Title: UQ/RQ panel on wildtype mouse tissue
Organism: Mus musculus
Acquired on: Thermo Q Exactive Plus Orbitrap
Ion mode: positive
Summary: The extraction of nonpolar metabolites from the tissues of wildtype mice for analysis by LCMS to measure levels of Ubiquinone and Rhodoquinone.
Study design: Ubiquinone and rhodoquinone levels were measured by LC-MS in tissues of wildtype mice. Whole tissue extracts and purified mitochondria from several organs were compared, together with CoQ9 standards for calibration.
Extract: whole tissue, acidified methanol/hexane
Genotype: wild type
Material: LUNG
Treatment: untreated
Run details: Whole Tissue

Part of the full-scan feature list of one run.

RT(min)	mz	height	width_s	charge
8.43	862.628	2.5e4	3	-
8.44	639.352	3.8e4	1	-
8.44	787.597	3.3e4	3	-
8.45	743.434	3.0e4	1	-
8.45	855.646	4.3e4	4	-
8.45	866.693	3.9e4	3	-
8.45	929.704	3.7e4	5	-
8.45	773.553	3.5e4	3	-
8.45	888.746	2.5e4	2	-
8.45	995.689	2.5e4	1	-
8.45	723.477	2.4e4	2	-
8.45	889.659	5.3e4	4	-
8.45	639.337	5.2e4	3	-
8.45	923.629	4.0e4	5	-
8.45	950.668	3.8e4	10	-
8.45	829.626	3.6e4	32	-
8.45	803.611	3.6e4	13	-
8.45	839.664	3.3e4	3	-
8.45	830.642	2.5e4	7	-
8.45	828.625	2.4e4	6	-
8.46	813.624	3.4e4	2	-
8.46	950.682	3.1e4	1	-
8.46	665.459	6.0e4	4	-
8.46	924.748	4.2e4	1	-
8.46	969.711	2.8e4	3	-
8.46	900.666	2.3e4	1	-
8.47	647.462	3.2e4	1	-
8.47	899.727	4.4e4	2	-
8.47	902.681	2.7e4	2	-
8.48	731.541	3.5e4	1	-
8.48	773.553	2.8e4	1	-
8.48	615.611	4.7e4	1	-
8.48	671.467	2.3e4	2	-
8.48	944.723	2.4e4	2	-
8.49	951.673	5.8e4	1	-
8.49	675.492	2.7e4	2	-
8.49	829.616	2.7e4	2	-
8.49	648.473	2.3e4	2	-
8.50	615.591	5.3e4	2	-
8.50	811.580	2.6e4	3	-
8.50	758.591	2.3e4	6	-
8.51	861.637	3.7e4	6	-
8.51	773.554	3.4e4	1	-
8.51	903.618	2.8e4	1	-
8.51	753.498	2.5e4	2	1
8.51	888.750	2.4e4	3	-
8.51	633.448	2.4e4	6	-
8.51	853.607	2.3e4	2	-
8.51	665.460	6.7e4	12	-
8.51	905.657	6.5e4	6	1
8.51	943.721	6.5e4	5	1
8.51	631.625	6.4e4	47	-
8.51	841.686	6.2e4	64	1
8.51	967.650	6.0e4	11	1
8.51	899.711	6.0e4	1	-
8.51	639.336	6.0e4	5	-
8.51	621.432	5.9e4	5	1
8.51	619.432	5.7e4	23	-
8.51	880.599	5.5e4	10	-
8.51	799.572	5.3e4	5	1
8.51	649.436	5.2e4	32	1
8.51	928.716	5.2e4	47	-
8.51	953.717	5.2e4	16	1
8.51	693.461	5.0e4	45	-
8.51	647.474	5.0e4	5	-
8.51	731.543	4.9e4	45	-
8.51	635.414	4.8e4	17	-
8.51	814.651	4.6e4	17	-
8.51	945.732	4.5e4	7	1
8.51	701.399	4.3e4	9	-
8.51	793.549	4.2e4	9	-
8.51	631.537	4.2e4	20	-
8.51	813.615	4.2e4	2	-
8.51	626.583	4.2e4	6	-
8.51	916.697	4.1e4	1	-
8.51	839.660	4.0e4	4	-
8.51	901.686	4.0e4	12	1
8.51	743.432	3.8e4	1	-
8.51	803.609	3.7e4	31	1
8.51	748.532	3.5e4	19	1
8.51	847.631	3.5e4	4	-
8.51	707.474	3.4e4	8	-
8.51	600.612	3.4e4	34	-
8.51	785.579	3.4e4	7	-
8.51	811.595	3.4e4	2	-
8.51	950.663	3.4e4	10	-
8.51	862.635	3.4e4	5	-
8.51	623.379	3.1e4	2	1
8.51	995.683	3.1e4	2	1
8.51	765.513	3.1e4	5	-
8.51	688.395	3.1e4	1	-
8.51	942.707	3.0e4	1	-
8.51	833.562	3.0e4	18	-
8.51	900.668	3.0e4	4	-
8.51	924.645	2.9e4	2	-
8.51	959.711	2.9e4	2	-
8.51	969.712	2.9e4	3	-
8.51	675.502	2.9e4	8	-
8.51	751.495	2.9e4	5	-
8.51	700.412	2.9e4	1	-
